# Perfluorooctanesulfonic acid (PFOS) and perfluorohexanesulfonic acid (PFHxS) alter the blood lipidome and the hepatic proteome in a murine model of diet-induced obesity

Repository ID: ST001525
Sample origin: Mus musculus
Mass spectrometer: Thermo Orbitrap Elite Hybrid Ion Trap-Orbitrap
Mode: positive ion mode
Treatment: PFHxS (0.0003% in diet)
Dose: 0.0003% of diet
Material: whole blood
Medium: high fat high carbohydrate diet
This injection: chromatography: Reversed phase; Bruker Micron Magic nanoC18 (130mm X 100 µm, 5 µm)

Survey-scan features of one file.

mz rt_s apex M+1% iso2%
772.078 2987 1.1e4 - -
443.141 2987 1.1e4 - -
504.593 2987 9.3e3 - -
507.066 2991 1.7e4 - -
463.131 2991 1.5e4 - -
485.151 2991 1.4e4 - -
623.076 2991 1.4e4 - -
354.337 2991 1.4e4 - -
537.227 2991 1.3e4 - -
1024.217 2991 1.3e4 - -
788.109 2991 1.3e4 - -
1337.343 2991 1.3e4 - -
523.140 2991 1.2e4 - -
539.243 2991 1.1e4 - -
715.088 2991 1.1e4 - -
770.133 2991 1.1e4 - -
916.194 2991 9.9e3 - -
564.111 2991 9.9e3 - -
1169.275 2991 9.5e3 106 -
641.088 2991 9.4e3 - -
1265.321 2991 8.4e3 - -
1025.215 2996 1.6e4 - -
608.989 2996 1.6e4 - -
990.190 2996 1.5e4 - -
354.193 2996 1.3e4 - -
654.191 2996 1.2e4 - -
861.128 2996 8.5e3 - -
1408.364 2996 8.4e3 114 -
949.196 3000 1.8e4 - -
1299.317 3000 1.8e4 - -
397.117 3000 1.7e4 - -
640.631 3000 1.6e4 - -
633.149 3000 1.6e4 - -
1009.239 3000 1.4e4 - -
989.190 3000 1.4e4 - -
457.120 3000 1.3e4 - -
550.628 3000 1.3e4 - -
531.102 3000 1.3e4 - -
420.030 3000 1.2e4 - -
771.078 3000 1.2e4 - -
631.187 3000 8.8e3 - -
552.226 3000 8.7e3 - -
985.234 3000 8.5e3 - -
384.950 3000 8.1e3 - -
383.331 3003 1.7e4 - -
423.324 3003 1.5e4 - -
427.924 3003 1.3e4 - -
517.123 3003 1.1e4 - -
404.979 3003 1.1e4 - -
802.180 3003 1.0e4 - -
429.607 3003 9.4e3 - -
360.070 3003 8.8e3 - -
1097.257 3007 1.4e4 - -
1336.342 3007 1.3e4 - -
366.013 3007 1.3e4 - -
457.084 3007 1.1e4 - -
737.179 3007 1.1e4 - -
361.008 3007 9.4e3 - -
550.058 3007 9.0e3 - -
911.213 3015 1.7e4 - -
461.951 3015 1.3e4 - -
551.503 3015 1.2e4 - -
428.519 3015 8.8e3 - -
384.041 3020 1.4e4 - -
451.110 3020 1.1e4 - -
395.367 3020 1.0e4 - -
383.044 3024 1.5e4 - -
604.177 3024 1.5e4 - -
414.063 3024 1.4e4 - -
539.163 3024 1.4e4 - -
1300.318 3024 1.3e4 112 -
844.151 3024 1.2e4 - -
490.092 3024 1.1e4 - -
600.113 3024 9.5e3 - -
638.214 3027 1.8e4 - -
487.075 3027 1.7e4 - -
435.079 3027 1.7e4 - -
471.135 3027 1.7e4 - -
832.293 3027 1.6e4 - -
593.597 3027 1.5e4 - -
909.256 3027 1.5e4 - -
912.213 3027 1.4e4 73 -
839.173 3027 1.4e4 - -
414.057 3027 1.3e4 - -
714.091 3027 1.3e4 - -
991.189 3027 1.3e4 - -
748.187 3027 1.3e4 - -
804.242 3027 1.3e4 - -
702.212 3027 1.2e4 - -
494.050 3027 1.2e4 - -
459.136 3027 1.2e4 - -
765.212 3027 1.1e4 - -
559.131 3027 1.1e4 - -
488.083 3027 1.1e4 - -
634.150 3027 1.1e4 - -
761.201 3030 1.8e4 - -
795.220 3030 1.4e4 - -
689.229 3030 1.1e4 - -
1295.363 3034 7.9e3 - -
909.236 3034 7.8e3 - -
